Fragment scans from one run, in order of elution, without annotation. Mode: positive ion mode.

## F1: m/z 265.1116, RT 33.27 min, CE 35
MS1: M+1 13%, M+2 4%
248.1600, 4 | 247.1224, 15 |
234.1401, 6 | 224.1123, 2 |
223.2228, 2 | 219.1586, 2 |
207.2617, 3 | 181.1338, 3 |
150.0156, 2 | 149.0839, 100 |
144.1173, 20 | 122.0706, 43

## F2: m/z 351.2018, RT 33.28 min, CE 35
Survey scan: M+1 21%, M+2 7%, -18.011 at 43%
341.8455, 13 | 334.2964, 10 |
333.2412, 100 | 315.0427, 21 |
308.9356, 9 | 305.2681, 7 |
293.0347, 16 | 277.2144, 25 |
216.9391, 9 | 204.9771, 17 |
195.2310, 6 | 187.0567, 14 |
147.0653, 12 | 101.0145, 6

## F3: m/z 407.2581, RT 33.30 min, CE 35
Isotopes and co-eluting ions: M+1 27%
389.2686, 100 | 351.2850, 27 |
315.2697, 37 | 287.2911, 21 |
286.2870, 42 | 285.1733, 15 |
263.2496, 20 | 227.2699, 21 |
221.1302, 39 | 209.1795, 20 |
199.2072, 35 | 181.0787, 15 |
169.1534, 16 | 145.1866, 16

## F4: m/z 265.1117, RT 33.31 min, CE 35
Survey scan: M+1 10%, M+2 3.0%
248.0638, 3 | 247.1749, 12 |
234.1364, 7 | 207.2156, 4 |
150.1137, 4 | 149.0751, 100 |
144.0111, 17 | 122.1252, 37

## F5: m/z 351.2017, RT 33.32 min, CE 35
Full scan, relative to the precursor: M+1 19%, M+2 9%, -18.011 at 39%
341.7704, 6 | 334.1280, 7 |
333.0239, 100 | 332.3168, 8 |
315.1276, 21 | 308.8759, 7 |
305.1538, 10 | 277.2093, 16 |
259.2321, 17 | 217.0633, 7 |
205.0076, 19 | 187.1210, 7 |
147.0753, 17 | 101.0294, 13

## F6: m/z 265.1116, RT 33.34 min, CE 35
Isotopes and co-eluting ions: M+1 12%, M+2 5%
248.1322, 2 | 247.1885, 13 |
234.1933, 7 | 207.1243, 2 |
149.1215, 100 | 144.1581, 16 |
122.0489, 39

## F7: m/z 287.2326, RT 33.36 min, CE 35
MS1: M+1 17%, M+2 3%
269.1780, 100 | 259.2306, 7 |
243.1419, 5 | 231.1431, 13 |
229.1513, 35 | 228.2205, 12 |
227.1282, 8 | 213.2177, 6 |
202.9436, 5 | 200.2492, 32 |
173.1278, 5 | 132.0580, 36 |
130.0880, 11 | 111.1005, 5

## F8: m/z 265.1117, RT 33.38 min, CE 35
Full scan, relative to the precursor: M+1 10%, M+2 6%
248.0336, 4 | 247.1739, 12 |
234.2194, 7 | 209.0419, 2 |
207.0999, 3 | 150.1663, 2 |
149.0564, 100 | 144.1456, 18 |
122.0657, 40

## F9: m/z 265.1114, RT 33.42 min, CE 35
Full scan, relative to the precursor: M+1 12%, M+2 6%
248.1295, 3 | 247.1308, 9 |
234.2666, 6 | 223.0597, 2 |
207.1339, 2 | 150.1546, 3 |
149.0819, 100 | 144.1010, 14 |
122.0811, 36

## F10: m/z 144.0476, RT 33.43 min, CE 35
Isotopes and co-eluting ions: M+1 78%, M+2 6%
127.0156, 7 | 126.0354, 100 |
116.0399, 9 | 114.0807, 11 |
108.0580, 3 | 102.0964, 5 |
100.0002, 6 | 98.0698, 32 |
97.0195, 3 | 88.0922, 2 |
85.0722, 5 | 83.9994, 5 |
80.0527, 3

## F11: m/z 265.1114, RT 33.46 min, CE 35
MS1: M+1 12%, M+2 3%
248.1801, 3 | 247.1183, 13 |
234.1500, 7 | 219.1440, 2 |
207.2460, 4 | 150.1576, 3 |
149.0440, 100 | 144.1410, 19 |
122.0851, 38

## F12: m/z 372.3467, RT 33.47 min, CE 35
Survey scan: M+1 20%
354.3826, 100 | 336.3799, 8

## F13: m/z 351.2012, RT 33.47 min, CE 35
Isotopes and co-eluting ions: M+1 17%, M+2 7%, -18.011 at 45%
341.9234, 6 | 333.1282, 100 |
332.2899, 22 | 328.9342, 7 |
323.3874, 8 | 315.2007, 11 |
277.1906, 92 | 216.7452, 8 |
205.0574, 15 | 187.1077, 8 |
146.8997, 12 | 133.1427, 8 |
129.0437, 6 | 101.0379, 17

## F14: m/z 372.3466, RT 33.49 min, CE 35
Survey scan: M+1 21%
355.3120, 32 | 354.3899, 100 |
353.1679, 3 | 337.3719, 3 |
336.3676, 8 | 314.2826, 4 |
258.9991, 3

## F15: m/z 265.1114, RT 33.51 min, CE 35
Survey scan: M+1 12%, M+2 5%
248.1964, 2 | 247.1580, 8 |
234.2359, 6 | 207.0202, 2 |
149.0797, 100 | 144.1024, 15 |
122.0600, 35

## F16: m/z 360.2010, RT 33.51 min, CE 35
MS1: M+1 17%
341.9533, 2 | 315.1818, 5 |
314.1824, 2 | 304.1098, 100 |
297.1548, 4 | 273.2216, 2 |
270.2225, 9 | 229.0730, 32 |
228.1509, 10 | 210.2275, 3 |
182.0288, 3 | 130.0509, 3

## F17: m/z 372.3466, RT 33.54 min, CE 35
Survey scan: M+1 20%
356.0607, 2 | 354.3654, 100 |
336.3541, 7

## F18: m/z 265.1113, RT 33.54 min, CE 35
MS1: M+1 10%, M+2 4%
248.1199, 3 | 247.0972, 9 |
234.0592, 6 | 207.1844, 2 |
150.1508, 2 | 149.1246, 100 |
144.0700, 17 | 122.0731, 37

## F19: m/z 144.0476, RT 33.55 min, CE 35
127.0572, 3 | 125.9924, 100 |
115.9921, 16 | 114.0619, 12 |
113.0984, 4 | 103.0250, 3 |
102.1165, 10 | 100.0807, 10 |
98.1228, 40 | 85.0745, 5 |
84.0478, 7

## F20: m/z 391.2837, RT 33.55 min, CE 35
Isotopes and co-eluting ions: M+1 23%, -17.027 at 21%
381.9924, 4 | 374.1979, 3 |
373.1004, 21 | 362.7932, 4 |
345.2468, 4 | 332.8048, 3 |
299.0188, 7 | 279.0818, 40 |
261.0579, 5 | 260.2073, 18 |
237.1961, 3 | 229.1631, 3 |
166.9178, 22 | 149.0530, 100

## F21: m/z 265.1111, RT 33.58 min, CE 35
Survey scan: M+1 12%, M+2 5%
248.1475, 3 | 247.2355, 13 |
234.1698, 6 | 207.2433, 3 |
150.0625, 3 | 149.0912, 100 |
144.1461, 15 | 122.0794, 40

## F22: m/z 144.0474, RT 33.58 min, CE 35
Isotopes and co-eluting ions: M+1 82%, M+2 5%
127.1337, 5 | 126.0419, 100 |
116.0327, 14 | 114.0455, 8 |
113.1095, 5 | 103.0946, 3 |
102.1237, 8 | 100.0663, 5 |
98.9217, 3 | 98.1156, 27 |
96.9057, 6 | 84.9661, 5 |
84.1143, 8 | 72.0564, 3

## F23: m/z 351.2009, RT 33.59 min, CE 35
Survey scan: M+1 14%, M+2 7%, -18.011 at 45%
342.1451, 7 | 333.1131, 100 |
332.3835, 18 | 315.0712, 24 |
306.7939, 6 | 305.1511, 5 |
293.1472, 5 | 291.2585, 6 |
277.2631, 28 | 216.9807, 10 |
204.9792, 11 | 187.0590, 8 |
147.1773, 7 | 101.0583, 9

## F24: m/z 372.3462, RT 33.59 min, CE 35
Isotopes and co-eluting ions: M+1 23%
356.0616, 4 | 355.0595, 3 |
354.3920, 100 | 336.3439, 7 |
327.1626, 3 | 309.2319, 3

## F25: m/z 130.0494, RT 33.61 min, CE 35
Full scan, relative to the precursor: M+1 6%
113.0128, 3 | 112.0862, 3 |
111.0456, 7 | 101.0187, 2 |
85.1088, 18 | 83.9957, 100 |
74.0330, 2

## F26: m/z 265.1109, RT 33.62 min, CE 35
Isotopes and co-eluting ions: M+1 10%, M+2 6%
248.1342, 3 | 247.1220, 11 |
237.2958, 2 | 234.1169, 6 |
207.0831, 3 | 149.0989, 100 |
143.9968, 16 | 122.1597, 43

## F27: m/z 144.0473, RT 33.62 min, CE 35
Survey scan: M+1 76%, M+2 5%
127.1007, 2 | 126.0814, 100 |
116.0675, 14 | 114.0617, 11 |
113.0163, 6 | 102.0702, 7 |
100.0077, 9 | 98.0297, 37 |
85.0556, 8 | 83.9114, 5 |
74.0799, 2

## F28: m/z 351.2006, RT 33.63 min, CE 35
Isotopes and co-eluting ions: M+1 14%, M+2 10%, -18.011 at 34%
333.0425, 100 | 332.2300, 7 |
315.1710, 22 | 292.8976, 5 |
291.1588, 6 | 277.1828, 12 |
269.2497, 5 | 251.2121, 8 |
217.1008, 7 | 204.9129, 16 |
187.1121, 13 | 179.0956, 4 |
147.1146, 17 | 101.1036, 11

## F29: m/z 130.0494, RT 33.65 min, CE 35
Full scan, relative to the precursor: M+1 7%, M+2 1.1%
118.9336, 3 | 112.1254, 3 |
110.9979, 8 | 110.0611, 6 |
102.0345, 3 | 101.0629, 2 |
99.0020, 2 | 84.9675, 18 |
83.9527, 100

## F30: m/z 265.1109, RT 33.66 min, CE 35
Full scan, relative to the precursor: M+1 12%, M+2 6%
248.1438, 4 | 247.1264, 12 |
234.1200, 7 | 207.2151, 4 |
149.0694, 100 | 144.1368, 19 |
122.1136, 38

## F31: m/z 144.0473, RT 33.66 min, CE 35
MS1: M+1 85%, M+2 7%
129.1317, 2 | 127.0842, 6 |
126.0377, 100 | 116.0223, 18 |
114.0281, 8 | 103.0762, 4 |
102.1223, 6 | 100.0392, 7 |
99.1007, 3 | 98.1257, 43 |
97.0569, 6 | 84.1155, 2 |
73.9433, 2

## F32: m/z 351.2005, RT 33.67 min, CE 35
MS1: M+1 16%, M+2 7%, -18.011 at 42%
341.8951, 8 | 333.2428, 100 |
314.9728, 28 | 305.1150, 9 |
293.0529, 13 | 277.1874, 13 |
275.0157, 7 | 269.1639, 11 |
259.2131, 14 | 241.1817, 7 |
205.2528, 25 | 187.1382, 10 |
147.0043, 13 | 101.0079, 9

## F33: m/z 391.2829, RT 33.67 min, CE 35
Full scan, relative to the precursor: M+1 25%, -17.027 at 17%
382.7489, 6 | 373.2464, 21 |
363.0851, 4 | 335.3195, 3 |
333.1158, 3 | 331.9701, 3 |
299.0527, 9 | 298.2142, 3 |
296.8744, 3 | 278.9230, 35 |
260.8208, 9 | 259.9568, 12 |
167.0015, 27 | 149.1127, 100

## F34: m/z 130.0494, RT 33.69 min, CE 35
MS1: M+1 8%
118.9788, 2 | 112.0075, 3 |
111.0857, 6 | 110.0901, 4 |
102.0435, 3 | 98.9821, 2 |
85.0661, 17 | 83.9856, 100

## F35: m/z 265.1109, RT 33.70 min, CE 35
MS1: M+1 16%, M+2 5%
248.2052, 3 | 247.1548, 10 |
234.1296, 8 | 207.1457, 2 |
150.1136, 3 | 149.1115, 100 |
144.0460, 19 | 122.0668, 33

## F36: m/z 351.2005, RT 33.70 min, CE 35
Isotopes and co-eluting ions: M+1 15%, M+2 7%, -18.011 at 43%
341.9834, 7 | 334.2139, 8 |
333.0766, 100 | 315.0251, 15 |
305.1976, 5 | 277.1500, 8 |
275.2791, 4 | 269.2479, 14 |
259.2729, 10 | 251.1719, 10 |
241.2527, 6 | 205.0493, 12 |
187.1036, 13 | 147.1366, 10

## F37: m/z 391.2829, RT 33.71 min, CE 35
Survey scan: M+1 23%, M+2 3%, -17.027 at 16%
381.9479, 3 | 377.4318, 3 |
373.0165, 21 | 355.2244, 4 |
331.2263, 4 | 327.9985, 3 |
299.0273, 8 | 295.3224, 3 |
278.9741, 36 | 260.7112, 18 |
259.8251, 5 | 237.0113, 3 |
167.0557, 17 | 149.0990, 100

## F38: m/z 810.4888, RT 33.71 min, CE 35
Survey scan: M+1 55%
792.5367, 4 | 778.2191, 74 |
669.3456, 100 | 648.0401, 3 |
637.4425, 24 | 383.1985, 4

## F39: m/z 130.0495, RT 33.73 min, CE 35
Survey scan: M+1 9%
113.1252, 2 | 112.1178, 3 |
111.0077, 8 | 110.0615, 5 |
102.0523, 3 | 99.0561, 2 |
84.9709, 17 | 83.9786, 100 |
69.0951, 2

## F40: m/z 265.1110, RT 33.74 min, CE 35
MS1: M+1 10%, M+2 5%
248.2140, 4 | 247.1491, 11 |
234.2199, 7 | 209.1570, 2 |
207.0760, 4 | 150.1174, 2 |
149.0879, 100 | 144.1181, 18 |
122.1037, 39

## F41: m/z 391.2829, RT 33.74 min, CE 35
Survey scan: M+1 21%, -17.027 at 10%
382.2993, 4 | 373.2345, 22 |
350.1152, 2 | 333.3645, 2 |
327.9743, 4 | 299.1683, 7 |
279.0661, 41 | 278.2195, 2 |
166.9930, 28 | 149.0271, 100

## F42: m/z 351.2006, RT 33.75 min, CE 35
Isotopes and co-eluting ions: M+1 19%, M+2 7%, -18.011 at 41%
341.9005, 13 | 333.1377, 100 |
332.3822, 34 | 315.1255, 13 |
277.2649, 13 | 269.2065, 57 |
259.1283, 39 | 251.1300, 38 |
241.2303, 18 | 204.9702, 21 |
187.1767, 12 | 162.9945, 10 |
146.9120, 20 | 128.9793, 12

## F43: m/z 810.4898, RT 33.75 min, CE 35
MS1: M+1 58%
792.0303, 2 | 778.2963, 68 |
669.4225, 100 | 648.5297, 2 |
637.4363, 30 | 383.2710, 3

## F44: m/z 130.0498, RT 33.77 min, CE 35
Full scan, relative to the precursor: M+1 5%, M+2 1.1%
113.0830, 3 | 112.0988, 3 |
110.9237, 9 | 109.8656, 5 |
102.0827, 3 | 99.0200, 2 |
85.0409, 18 | 84.0179, 100 |
83.0284, 3 | 74.0340, 2

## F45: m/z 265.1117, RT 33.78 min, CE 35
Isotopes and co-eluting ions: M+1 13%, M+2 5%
248.1300, 3 | 247.1574, 12 |
234.1266, 7 | 223.0712, 2 |
207.2458, 3 | 149.0601, 100 |
144.0405, 19 | 122.1170, 40

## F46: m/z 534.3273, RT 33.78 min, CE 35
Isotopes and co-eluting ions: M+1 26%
524.7401, 8 | 516.2383, 41 |
478.0406, 23 | 471.0258, 6 |
443.8360, 18 | 375.9269, 11 |
357.9362, 100 | 340.1183, 70 |
339.3589, 22 | 322.2461, 96 |
304.0439, 6 | 256.1450, 7 |
196.0501, 14 | 184.2199, 6

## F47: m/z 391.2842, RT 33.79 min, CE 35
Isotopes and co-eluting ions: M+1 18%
382.4485, 2 | 381.6627, 3 |
373.2984, 20 | 372.6565, 6 |
369.1557, 3 | 346.1987, 4 |
338.3969, 2 | 298.8593, 9 |
279.0147, 37 | 262.1416, 3 |
169.1406, 3 | 167.0188, 21 |
150.9896, 3 | 149.0443, 100

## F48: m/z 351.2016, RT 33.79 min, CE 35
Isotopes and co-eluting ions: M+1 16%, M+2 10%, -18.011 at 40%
333.1482, 100 | 332.3138, 8 |
315.0909, 20 | 305.2117, 7 |
293.3474, 6 | 291.1675, 7 |
269.2393, 83 | 259.1405, 30 |
251.2444, 34 | 204.9007, 17 |
175.1070, 7 | 147.0363, 20 |
133.1579, 6 | 129.0727, 5

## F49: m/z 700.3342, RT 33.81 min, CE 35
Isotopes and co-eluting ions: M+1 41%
683.2847, 7 | 682.2456, 18 |
681.5130, 5 | 578.3089, 36 |
577.2516, 100 | 564.2114, 21 |
563.1666, 67 | 552.2720, 4 |
551.2061, 16 | 442.3209, 5 |
428.2579, 7 | 419.2516, 5 |
418.1902, 26 | 295.2124, 5

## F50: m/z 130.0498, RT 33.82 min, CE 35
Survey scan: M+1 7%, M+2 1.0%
102.0421, 3 | 84.0193, 100

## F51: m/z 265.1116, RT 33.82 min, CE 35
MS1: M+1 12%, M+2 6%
248.2159, 4 | 247.0906, 12 |
234.1576, 9 | 223.2539, 2 |
207.0853, 4 | 150.1046, 4 |
149.0996, 100 | 143.9940, 18 |
122.0585, 42

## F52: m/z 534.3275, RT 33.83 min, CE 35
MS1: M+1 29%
516.3521, 39 | 515.7205, 5 |
488.5477, 5 | 478.0411, 9 |
444.0767, 24 | 375.8606, 5 |
358.2242, 56 | 340.0687, 61 |
339.1829, 22 | 322.1335, 100 |
256.1809, 15 | 214.1767, 11 |
196.1603, 17 | 184.0651, 13

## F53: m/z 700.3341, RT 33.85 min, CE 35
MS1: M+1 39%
683.3007, 6 | 682.3090, 17 |
681.6955, 3 | 578.2873, 34 |
577.2667, 100 | 564.2408, 20 |
563.2295, 69 | 552.1885, 3 |
551.1521, 14 | 442.3071, 4 |
428.2230, 7 | 419.1364, 5 |
418.1434, 28 | 295.2356, 5

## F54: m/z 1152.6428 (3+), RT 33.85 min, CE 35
1545.9578, 13 | 1489.5951, 100 |
1488.7023, 26 | 1480.9594, 10 |
1480.2416, 13 | 1445.6239, 15 |
1388.4375, 8 | 1344.6821, 7 |
1280.5166, 7 | 1223.9490, 15 |
1140.0791, 28 | 1118.3170, 6 |
1082.3604, 15 | 1025.8835, 7

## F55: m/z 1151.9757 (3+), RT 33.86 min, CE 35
1589.2192, 14 | 1545.6986, 15 |
1490.0101, 8 | 1489.0959, 100 |
1481.0731, 15 | 1480.1045, 48 |
1436.5699, 14 | 1388.0233, 12 |
1224.3610, 16 | 1167.6536, 10 |
1139.8640, 44 | 1082.3499, 13 |
1060.0334, 9 | 1007.3933, 9

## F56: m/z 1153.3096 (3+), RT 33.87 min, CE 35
1546.3071, 24 | 1490.2045, 90 |
1489.2748, 100 | 1481.4713, 14 |
1480.8170, 14 | 1480.0916, 18 |
1445.9000, 27 | 1388.4958, 15 |
1280.9453, 10 | 1224.7734, 11 |
1224.0262, 16 | 1140.6394, 59 |
1117.9519, 14 | 1082.8885, 11

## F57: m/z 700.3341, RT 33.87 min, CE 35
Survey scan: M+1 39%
683.2642, 21 | 682.4583, 17 |
579.3165, 4 | 578.2577, 100 |
577.2523, 63 | 564.1962, 66 |
563.2729, 57 | 552.2236, 11 |
551.1092, 12 | 429.2774, 5 |
428.2488, 12 | 419.1429, 17 |
418.1973, 29 | 295.1924, 5

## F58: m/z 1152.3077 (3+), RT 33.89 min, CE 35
1546.2581, 16 | 1545.4091, 11 |
1490.1361, 100 | 1489.1163, 88 |
1480.9210, 15 | 1479.9784, 13 |
1445.9984, 21 | 1387.9648, 10 |
1280.5387, 11 | 1223.9895, 18 |
1140.1833, 17 | 1117.7971, 11 |
1082.3621, 17 | 1026.0382, 15

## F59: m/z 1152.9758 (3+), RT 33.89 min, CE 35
1590.0840, 11 | 1546.3340, 21 |
1545.5005, 11 | 1489.9999, 92 |
1489.0439, 100 | 1480.6414, 26 |
1446.2228, 13 | 1445.5227, 21 |
1224.8214, 12 | 1223.9031, 18 |
1140.3491, 42 | 1082.4874, 20 |
1026.3018, 12 | 976.4172, 13

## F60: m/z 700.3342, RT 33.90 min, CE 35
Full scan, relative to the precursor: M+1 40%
682.1707, 23 | 578.2579, 4 |
577.2579, 100 | 563.2275, 73 |
551.1251, 14 | 442.3469, 5 |
428.1923, 7 | 426.2681, 4 |
418.2025, 24 | 295.2261, 5

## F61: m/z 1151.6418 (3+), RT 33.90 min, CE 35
1545.9200, 16 | 1536.1866, 19 |
1489.8259, 46 | 1489.0406, 100 |
1479.8442, 85 | 1445.3632, 23 |
1436.7216, 22 | 1387.7286, 31 |
1280.8628, 19 | 1223.8428, 34 |
1139.5696, 39 | 1133.6351, 25 |
1118.2620, 17 | 1082.6051, 19

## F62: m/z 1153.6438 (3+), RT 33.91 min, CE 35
1546.7433, 17 | 1491.1442, 38 |
1490.3584, 81 | 1489.6450, 88 |
1481.9425, 23 | 1481.2721, 34 |
1480.6566, 42 | 1446.5975, 27 |
1437.3295, 19 | 1281.4519, 17 |
1224.6733, 15 | 1141.1106, 100 |
1118.3838, 18 | 1025.8699, 15

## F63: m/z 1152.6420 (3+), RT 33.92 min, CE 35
1546.4828, 13 | 1545.6814, 14 |
1490.1866, 84 | 1489.0801, 100 |
1481.1060, 13 | 1480.0715, 15 |
1446.1832, 15 | 1445.4070, 13 |
1280.7529, 13 | 1224.0649, 18 |
1139.8992, 20 | 1117.8951, 14 |
1082.7537, 14 | 1026.2588, 11

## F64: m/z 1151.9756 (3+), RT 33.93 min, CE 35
1546.2698, 18 | 1537.0682, 13 |
1489.3190, 77 | 1488.6270, 29 |
1483.0221, 11 | 1480.0862, 100 |
1445.3988, 17 | 1436.2758, 14 |
1388.0856, 18 | 1140.0553, 61 |
1134.1422, 28 | 1082.1611, 17 |
1025.5450, 13 | 459.1340, 16

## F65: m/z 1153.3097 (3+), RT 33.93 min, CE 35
1589.4547, 7 | 1546.6637, 7 |
1545.7810, 8 | 1490.5795, 34 |
1489.5620, 100 | 1481.3700, 11 |
1480.4188, 25 | 1446.5989, 15 |
1445.5048, 10 | 1388.2048, 7 |
1223.9333, 11 | 1140.6213, 45 |
1117.8362, 7 | 1082.7549, 14

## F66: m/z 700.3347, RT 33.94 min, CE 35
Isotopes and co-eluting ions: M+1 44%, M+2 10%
682.2833, 22 | 656.2945, 3 |
578.2896, 4 | 577.2925, 100 |
563.2166, 69 | 551.2334, 15 |
442.2927, 6 | 428.2551, 8 |
426.1707, 4 | 418.2021, 25 |
295.2647, 4

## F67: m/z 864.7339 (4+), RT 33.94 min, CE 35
1031.3057, 49 | 1026.3171, 52 |
1011.7788, 25 | 993.4863, 100 |
976.3467, 53 | 932.7899, 89 |
897.6897, 32 | 896.9258, 44 |
823.4981, 26 | 812.9293, 34 |
786.4809, 40 | 742.9512, 33 |
716.6964, 58 | 693.3486, 26

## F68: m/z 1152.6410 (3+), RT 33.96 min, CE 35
1589.2025, 7 | 1546.1403, 9 |
1490.6444, 33 | 1489.3842, 100 |
1480.4994, 12 | 1446.5874, 10 |
1445.6246, 16 | 1388.0391, 8 |
1280.8009, 7 | 1224.9292, 8 |
1223.9711, 10 | 1140.6061, 9 |
1117.8883, 10 | 1082.3785, 10

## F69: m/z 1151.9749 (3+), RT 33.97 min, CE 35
1545.8187, 21 | 1489.1031, 67 |
1480.9879, 20 | 1480.1559, 100 |
1445.3864, 20 | 1436.5360, 17 |
1280.3533, 12 | 1223.7010, 11 |
1140.1162, 29 | 1139.5078, 10 |
1133.9683, 20 | 1124.6536, 10 |
1118.2815, 9 | 459.0905, 13

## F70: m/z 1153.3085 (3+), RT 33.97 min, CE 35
1546.5760, 13 | 1545.7233, 10 |
1491.0210, 15 | 1489.9948, 100 |
1489.0912, 51 | 1481.4744, 14 |
1480.7803, 13 | 1480.1556, 17 |
1445.8954, 25 | 1224.9735, 10 |
1224.1301, 15 | 1140.6510, 51 |
1082.6997, 11 | 1025.7753, 9

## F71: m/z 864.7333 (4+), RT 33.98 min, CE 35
1025.9248, 57 | 1011.5791, 24 |
993.1703, 94 | 976.8091, 39 |
976.0286, 35 | 932.7812, 100 |
897.1688, 73 | 821.8312, 35 |
813.1149, 39 | 795.5378, 27 |
786.9733, 34 | 786.1866, 26 |
742.8684, 34 | 716.6941, 52

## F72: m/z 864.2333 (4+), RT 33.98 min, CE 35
1103.1444, 35 | 993.2668, 68 |
976.2855, 55 | 960.9526, 28 |
952.0639, 28 | 932.6971, 100 |
904.6306, 33 | 897.7101, 27 |
846.3870, 45 | 845.5203, 28 |
805.3444, 34 | 717.1752, 34 |
693.3206, 26 | 681.5005, 30

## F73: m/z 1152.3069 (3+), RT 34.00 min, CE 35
1546.5338, 8 | 1545.5980, 10 |
1489.6202, 100 | 1488.5498, 7 |
1481.0004, 7 | 1480.0314, 9 |
1446.4586, 8 | 1445.5277, 11 |
1388.8983, 5 | 1388.0087, 6 |
1280.4509, 7 | 1223.9991, 10 |
1118.3879, 6 | 1082.4045, 6

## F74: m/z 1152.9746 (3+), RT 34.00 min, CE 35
1546.1356, 17 | 1490.0039, 65 |
1489.1461, 100 | 1480.6357, 45 |
1446.3838, 18 | 1445.5636, 16 |
1388.5310, 16 | 1280.6943, 13 |
1224.4114, 18 | 1167.2902, 10 |
1140.3906, 41 | 1134.2910, 10 |
1117.5875, 10 | 1082.3987, 18

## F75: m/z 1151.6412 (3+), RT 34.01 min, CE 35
1588.9728, 18 | 1545.4073, 27 |
1536.4514, 39 | 1490.3392, 16 |
1489.0493, 100 | 1479.8236, 74 |
1445.1484, 17 | 1436.2792, 16 |
1388.1815, 16 | 1280.1125, 21 |
1223.8302, 28 | 1139.8059, 71 |
1133.7031, 52 | 1053.6567, 17

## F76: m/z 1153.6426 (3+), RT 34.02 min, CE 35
1590.3690, 11 | 1547.1193, 14 |
1546.1876, 11 | 1491.0193, 51 |
1490.0195, 100 | 1481.6066, 34 |
1480.7863, 31 | 1480.1233, 11 |
1446.3429, 25 | 1437.3328, 15 |
1389.0341, 18 | 1225.3291, 12 |
1224.2545, 11 | 1141.0854, 58

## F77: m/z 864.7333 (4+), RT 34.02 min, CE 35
1031.0214, 35 | 1025.8110, 63 |
993.2972, 100 | 976.5466, 42 |
975.9033, 30 | 933.3083, 39 |
932.5410, 64 | 897.6566, 55 |
896.8345, 35 | 823.6768, 28 |
813.1707, 27 | 786.4509, 40 |
716.7208, 44 | 693.4566, 32

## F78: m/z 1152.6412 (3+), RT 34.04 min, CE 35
1545.9027, 12 | 1490.1302, 100 |
1489.0822, 84 | 1481.0833, 12 |
1480.2935, 13 | 1446.4806, 13 |
1445.6288, 15 | 1388.0358, 13 |
1224.9465, 12 | 1223.9731, 20 |
1139.9683, 14 | 1117.9246, 11 |
1082.3635, 17 | 1025.8955, 11

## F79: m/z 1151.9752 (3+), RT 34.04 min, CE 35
1545.8633, 14 | 1545.1005, 10 |
1489.0596, 100 | 1480.7917, 16 |
1480.0250, 53 | 1445.4786, 31 |
1436.7762, 14 | 1223.9982, 12 |
1139.7860, 66 | 1134.6609, 7 |
1133.7168, 11 | 1124.4985, 10 |
1082.1641, 8 | 976.1731, 8

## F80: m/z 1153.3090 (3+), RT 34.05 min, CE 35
1589.5878, 11 | 1546.6227, 17 |
1490.2167, 100 | 1489.2439, 100 |
1481.2020, 26 | 1480.5084, 11 |
1479.8486, 10 | 1446.5978, 16 |
1445.7180, 16 | 1224.4229, 19 |
1140.6112, 47 | 1083.2446, 11 |
1082.3943, 17 | 1026.1239, 10

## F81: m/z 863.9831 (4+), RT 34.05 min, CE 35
1117.9247, 23 | 1030.6860, 28 |
1026.3311, 28 | 1025.6451, 47 |
1012.2896, 24 | 993.2126, 100 |
976.3421, 51 | 932.7621, 97 |
897.1219, 64 | 823.6934, 36 |
822.5593, 23 | 805.1279, 24 |
786.5261, 54 | 716.6056, 34

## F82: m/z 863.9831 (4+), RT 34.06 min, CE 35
1031.4695, 18 | 1025.9985, 47 |
993.5249, 77 | 976.3401, 51 |
933.0403, 100 | 898.1014, 19 |
897.2766, 59 | 823.8018, 24 |
822.3796, 24 | 787.4293, 20 |
786.5944, 25 | 767.1803, 19 |
717.1552, 24 | 716.4350, 27

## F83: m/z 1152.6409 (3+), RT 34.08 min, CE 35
1546.4066, 15 | 1545.5262, 12 |
1490.1509, 100 | 1489.1132, 83 |
1481.1138, 12 | 1480.1018, 13 |
1446.5145, 13 | 1445.6241, 21 |
1388.1222, 13 | 1224.1213, 20 |
1140.4653, 15 | 1118.0736, 17 |
1082.8208, 17 | 1025.8875, 12

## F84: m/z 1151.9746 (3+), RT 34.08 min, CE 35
1536.7347, 8 | 1490.4960, 9 |
1488.9762, 100 | 1480.0778, 57 |
1446.3119, 9 | 1445.6248, 22 |
1436.5791, 18 | 1388.0970, 15 |
1280.6482, 23 | 1224.0641, 10 |
1139.9291, 42 | 1133.7977, 19 |
1117.9601, 16 | 1024.9423, 20

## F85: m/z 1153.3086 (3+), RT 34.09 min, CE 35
1546.6462, 14 | 1545.6906, 12 |
1490.0961, 100 | 1489.1544, 58 |
1481.0570, 21 | 1480.2544, 18 |
1446.6837, 12 | 1445.7345, 14 |
1388.4880, 14 | 1224.5524, 12 |
1167.6050, 7 | 1140.7102, 43 |
1082.7802, 15 | 1025.8121, 8

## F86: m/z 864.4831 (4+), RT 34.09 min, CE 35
1082.1018, 21 | 1030.6388, 29 |
1025.7573, 61 | 993.0971, 73 |
976.3123, 46 | 932.7901, 100 |
897.3119, 78 | 821.9840, 26 |
795.4810, 28 | 787.0236, 27 |
786.2071, 46 | 742.8755, 27 |
716.5228, 30 | 693.3227, 23

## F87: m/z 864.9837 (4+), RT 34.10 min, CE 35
1031.0922, 44 | 1026.3149, 38 |
1025.6520, 33 | 993.3688, 100 |
976.4848, 62 | 933.1262, 60 |
932.4944, 51 | 897.6738, 38 |
897.0640, 36 | 786.9852, 38 |
767.2048, 29 | 743.8556, 26 |
716.6932, 51 | 575.0673, 30

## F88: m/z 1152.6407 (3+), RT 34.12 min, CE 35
1546.5664, 10 | 1545.7264, 16 |
1490.6223, 36 | 1489.8831, 53 |
1489.1245, 100 | 1480.9592, 12 |
1480.1437, 15 | 1446.4882, 11 |
1445.4657, 13 | 1388.0646, 10 |
1224.4806, 12 | 1140.2258, 22 |
1117.9984, 14 | 976.2034, 10

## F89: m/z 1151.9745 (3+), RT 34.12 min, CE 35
1545.5975, 25 | 1490.0079, 23 |
1489.0475, 79 | 1480.8083, 21 |
1480.0010, 100 | 1445.5123, 19 |
1436.4786, 20 | 1388.0443, 23 |
1344.4381, 17 | 1280.5852, 15 |
1224.3013, 18 | 1139.8246, 50 |
1133.6313, 25 | 1131.0060, 22

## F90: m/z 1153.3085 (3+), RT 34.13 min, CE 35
1546.1823, 21 | 1490.4608, 43 |
1489.3790, 100 | 1481.4313, 10 |
1480.5833, 17 | 1446.5255, 12 |
1445.7124, 12 | 1388.7130, 14 |
1224.1528, 14 | 1140.6520, 32 |
1118.7701, 9 | 1083.0603, 9 |
1082.2268, 12 | 1025.7324, 10

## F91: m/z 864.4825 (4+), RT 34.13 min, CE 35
1059.7473, 17 | 1030.6682, 50 |
1025.7269, 48 | 1011.3741, 18 |
1002.2687, 16 | 993.0333, 82 |
976.2010, 25 | 932.7514, 100 |
897.1033, 70 | 821.6495, 20 |
812.7132, 23 | 786.2155, 51 |
716.5518, 33 | 636.7325, 15

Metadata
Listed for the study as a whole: Physcomitrium patens, blank sample
Instrument: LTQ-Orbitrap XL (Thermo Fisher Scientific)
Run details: tissue: gametophore; treatment: 34S treatment; organism: Physcomitrium patens; strain: Gransden
Project: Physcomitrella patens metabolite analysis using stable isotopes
